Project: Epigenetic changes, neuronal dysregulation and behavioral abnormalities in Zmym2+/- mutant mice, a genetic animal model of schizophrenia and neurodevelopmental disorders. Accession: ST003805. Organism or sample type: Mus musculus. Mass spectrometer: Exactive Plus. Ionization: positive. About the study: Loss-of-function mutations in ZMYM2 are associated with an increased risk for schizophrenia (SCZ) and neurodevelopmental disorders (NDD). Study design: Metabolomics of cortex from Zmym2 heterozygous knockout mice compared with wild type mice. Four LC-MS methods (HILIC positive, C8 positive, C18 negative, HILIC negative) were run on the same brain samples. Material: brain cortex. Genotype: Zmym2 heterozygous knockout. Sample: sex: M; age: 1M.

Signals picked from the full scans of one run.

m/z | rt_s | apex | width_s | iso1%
768.525 | 578 | 1.2e5 | 4 | -
590.588 | 578 | 1.1e5 | 3 | -
596.526 | 578 | 9.2e4 | 10 | -
622.613 | 578 | 8.9e4 | 4 | -
652.515 | 578 | 7.0e4 | 1 | -
343.296 | 578 | 2.6e5 | 44 | -
558.510 | 578 | 2.2e5 | 10 | -
829.653 | 578 | 1.5e5 | 4 | -
897.594 | 578 | 1.2e5 | 5 | -
638.609 | 578 | 1.1e5 | 3 | -
640.586 | 578 | 9.4e4 | 2 | -
365.305 | 578 | 8.9e4 | 8 | -
777.649 | 578 | 8.7e4 | 5 | -
627.576 | 578 | 8.5e4 | 2 | -
640.552 | 578 | 7.7e4 | 6 | -
584.453 | 578 | 7.6e4 | 17 | -
554.480 | 578 | 7.3e4 | 1 | -
283.264 | 578 | 1.1e5 | 25 | -
589.556 | 578 | 9.9e4 | 5 | -
726.625 | 578 | 8.6e4 | 9 | -
688.620 | 578 | 7.1e4 | 4 | -
742.620 | 579 | 1.9e5 | 10 | -
411.348 | 579 | 1.4e5 | 24 | -
598.505 | 579 | 1.1e5 | 17 | -
413.363 | 579 | 8.2e4 | 17 | -
526.412 | 579 | 7.3e4 | 30 | -
551.505 | 579 | 7.1e4 | 2 | -
682.562 | 579 | 7.0e4 | 2 | -
813.619 | 579 | 5.1e5 | 4 | -
383.316 | 579 | 1.2e5 | 25 | -
327.290 | 579 | 1.0e5 | 49 | -
455.374 | 579 | 7.3e4 | 4 | -
654.531 | 579 | 7.2e4 | 8 | -
733.591 | 579 | 5.2e5 | 5 | 12
648.629 | 579 | 4.2e5 | 4 | 42
630.619 | 579 | 3.0e5 | 3 | 42
728.604 | 579 | 2.7e5 | 6 | -
302.269 | 579 | 1.7e5 | 294 | -
799.605 | 579 | 1.6e5 | 4 | 32
744.633 | 579 | 1.6e5 | 7 | -
868.736 | 579 | 1.6e5 | 3 | 65
797.624 | 579 | 1.3e5 | 6 | -
808.585 | 579 | 9.5e4 | 7 | -
542.479 | 579 | 8.9e4 | 2 | -
282.280 | 579 | 8.8e4 | 35 | -
500.396 | 579 | 8.7e4 | 24 | -
554.443 | 579 | 8.6e4 | 29 | -
596.490 | 579 | 8.6e4 | 47 | -
512.396 | 579 | 8.3e4 | 3 | -
528.500 | 579 | 7.6e4 | 5 | -
495.442 | 579 | 7.6e4 | 3 | -
836.509 | 579 | 7.5e4 | 5 | -
674.557 | 579 | 7.5e4 | 4 | -
825.558 | 579 | 3.6e5 | 5 | -
710.474 | 579 | 2.8e5 | 5 | -
819.695 | 579 | 2.8e5 | 3 | -
555.536 | 579 | 2.4e5 | 3 | 36
828.649 | 579 | 2.3e5 | 4 | -
743.623 | 579 | 1.3e5 | 6 | -
666.640 | 579 | 1.2e5 | 3 | 44
886.525 | 579 | 1.1e5 | 1 | -
556.458 | 579 | 1.0e5 | 20 | -
815.112 | 579 | 9.9e4 | 1 | -
297.279 | 579 | 9.4e4 | 29 | -
430.889 | 579 | 9.2e4 | 19 | -
427.379 | 579 | 8.0e4 | 196 | -
515.414 | 579 | 7.3e4 | 5 | -
775.059 | 579 | 7.2e4 | 2 | -
818.540 | 580 | 2.5e5 | 3 | 59
470.421 | 580 | 1.2e5 | 30 | -
547.400 | 580 | 1.2e5 | 9 | -
369.301 | 580 | 8.7e4 | 20 | -
528.463 | 580 | 7.9e4 | 9 | -
612.521 | 580 | 7.8e4 | 7 | -
467.410 | 580 | 7.6e4 | 29 | -
835.608 | 580 | 7.6e4 | 3 | -
688.589 | 580 | 1.9e5 | 3 | 60
892.543 | 580 | 1.1e5 | 5 | -
900.652 | 580 | 1.0e5 | 5 | -
584.490 | 580 | 1.0e5 | 11 | -
729.608 | 580 | 1.5e5 | 5 | -
851.642 | 580 | 1.3e5 | 3 | -
820.699 | 580 | 1.2e5 | 4 | -
441.358 | 580 | 9.6e4 | 6 | -
411.384 | 580 | 8.2e4 | 22 | -
640.516 | 580 | 8.0e4 | 18 | -
532.441 | 580 | 7.4e4 | 3 | -
852.689 | 580 | 7.1e4 | 3 | -
819.596 | 580 | 3.5e5 | 8 | -
909.533 | 580 | 1.6e5 | 2 | -
711.478 | 580 | 1.5e5 | 4 | -
577.518 | 580 | 1.3e5 | 5 | -
397.332 | 580 | 1.1e5 | 47 | -
544.495 | 580 | 8.8e4 | 5 | -
486.416 | 580 | 8.7e4 | 30 | -
917.643 | 580 | 8.4e4 | 5 | -
467.374 | 580 | 7.9e4 | 10 | -
416.374 | 580 | 7.7e4 | 4 | -
372.320 | 580 | 7.1e4 | 13 | -
531.408 | 581 | 1.7e5 | 25 | -
845.719 | 581 | 1.7e5 | 3 | 55
458.385 | 581 | 1.3e5 | 6 | -
272.259 | 581 | 1.0e5 | 30 | -
400.343 | 581 | 1.0e5 | 30 | -
568.495 | 581 | 9.6e4 | 32 | -
626.500 | 581 | 9.5e4 | 10 | -
514.411 | 581 | 9.3e4 | 11 | -
500.432 | 581 | 9.1e4 | 20 | -
388.343 | 581 | 9.0e4 | 34 | -
377.269 | 581 | 8.8e4 | 290 | -
453.395 | 581 | 8.1e4 | 21 | -
393.337 | 581 | 7.0e4 | 5 | -
852.634 | 581 | 4.6e5 | 3 | 58
634.614 | 581 | 2.2e5 | 4 | 45
472.401 | 581 | 1.1e5 | 10 | -
456.369 | 581 | 9.4e4 | 20 | -
586.578 | 581 | 9.1e4 | 3 | -
754.620 | 581 | 9.0e4 | 9 | -
453.358 | 581 | 7.9e4 | 7 | -
299.259 | 581 | 7.8e4 | 12 | -
432.281 | 581 | 7.7e4 | 8 | -
329.006 | 581 | 7.0e4 | 6 | -
470.385 | 581 | 1.1e5 | 65 | -
584.526 | 581 | 8.8e4 | 17 | -
554.480 | 581 | 8.4e4 | 2 | -
576.536 | 581 | 8.3e4 | 2 | -
820.596 | 581 | 1.2e5 | 8 | -
383.352 | 581 | 1.1e5 | 18 | -
528.427 | 581 | 1.0e5 | 21 | -
701.413 | 581 | 9.9e4 | 8 | -
892.655 | 581 | 8.2e4 | 3 | -
818.593 | 582 | 6.8e5 | 8 | -
826.571 | 582 | 3.2e5 | 4 | -
793.616 | 582 | 3.1e5 | 4 | -
451.452 | 582 | 1.5e5 | 4 | -
858.527 | 582 | 9.9e4 | 12 | -
652.625 | 582 | 8.6e4 | 3 | -
921.638 | 582 | 7.9e4 | 2 | -
385.332 | 582 | 1.1e5 | 24 | -
582.511 | 582 | 8.3e4 | 12 | -
432.886 | 582 | 7.4e4 | 10 | -
679.608 | 582 | 1.0e5 | 3 | -
862.557 | 582 | 7.7e4 | 11 | -
888.647 | 583 | 4.4e5 | 3 | 47
846.600 | 583 | 2.4e5 | 3 | 56
798.639 | 583 | 2.0e5 | 4 | 40
827.576 | 583 | 1.5e5 | 4 | -
468.478 | 583 | 1.3e5 | 4 | -
656.597 | 583 | 1.1e5 | 3 | -
780.668 | 583 | 7.7e4 | 3 | -
564.527 | 583 | 7.2e4 | 5 | -
800.655 | 583 | 3.9e5 | 4 | -
800.555 | 583 | 2.7e5 | 3 | 50
840.693 | 583 | 1.5e5 | 3 | -
848.555 | 583 | 1.0e5 | 3 | -
626.537 | 583 | 7.5e4 | 2 | -
769.559 | 583 | 7.0e4 | 12 | -
669.544 | 583 | 5.6e5 | 3 | 45
862.676 | 583 | 4.0e5 | 3 | 56
665.593 | 583 | 2.9e5 | 3 | 28
804.652 | 583 | 2.8e5 | 3 | 51
678.604 | 583 | 2.1e5 | 3 | -
473.435 | 583 | 7.0e4 | 3 | -
796.586 | 583 | 3.7e5 | 3 | 43
923.609 | 583 | 2.8e5 | 6 | -
314.278 | 583 | 1.2e5 | 11 | -
822.683 | 583 | 1.1e5 | 3 | -
894.629 | 583 | 9.3e4 | 4 | -
685.518 | 583 | 9.1e4 | 3 | -
461.362 | 583 | 7.7e4 | 7 | -
472.364 | 583 | 7.3e4 | 3 | -
342.309 | 583 | 7.2e4 | 5 | -
636.505 | 584 | 1.7e5 | 4 | 44
878.641 | 584 | 1.5e5 | 3 | -
832.602 | 584 | 9.4e4 | 4 | -
591.498 | 584 | 9.1e4 | 9 | -
841.696 | 584 | 7.2e4 | 3 | -
630.596 | 584 | 9.6e4 | 4 | -
832.618 | 584 | 8.7e4 | 4 | -
635.503 | 584 | 4.6e5 | 4 | -
601.518 | 585 | 5.5e5 | 3 | -
849.663 | 585 | 1.8e5 | 4 | -
605.538 | 585 | 7.6e4 | 2 | -
777.619 | 585 | 7.4e4 | 4 | -
339.290 | 585 | 2.8e5 | 3 | 21
596.562 | 585 | 2.0e5 | 4 | -
654.568 | 585 | 1.0e5 | 8 | -
652.537 | 585 | 9.0e4 | 3 | -
617.492 | 585 | 8.7e4 | 2 | -
382.302 | 585 | 8.3e4 | 9 | -
610.578 | 585 | 1.6e5 | 3 | 43
598.578 | 585 | 1.3e5 | 4 | 47
570.438 | 585 | 1.0e5 | 28 | -
602.521 | 586 | 2.1e5 | 3 | -
646.578 | 586 | 1.7e5 | 3 | 42
603.534 | 586 | 7.1e5 | 4 | 43
581.552 | 586 | 4.5e5 | 3 | 41
844.608 | 586 | 3.1e5 | 5 | 48
651.534 | 586 | 2.3e5 | 3 | -
921.649 | 586 | 1.1e5 | 4 | -
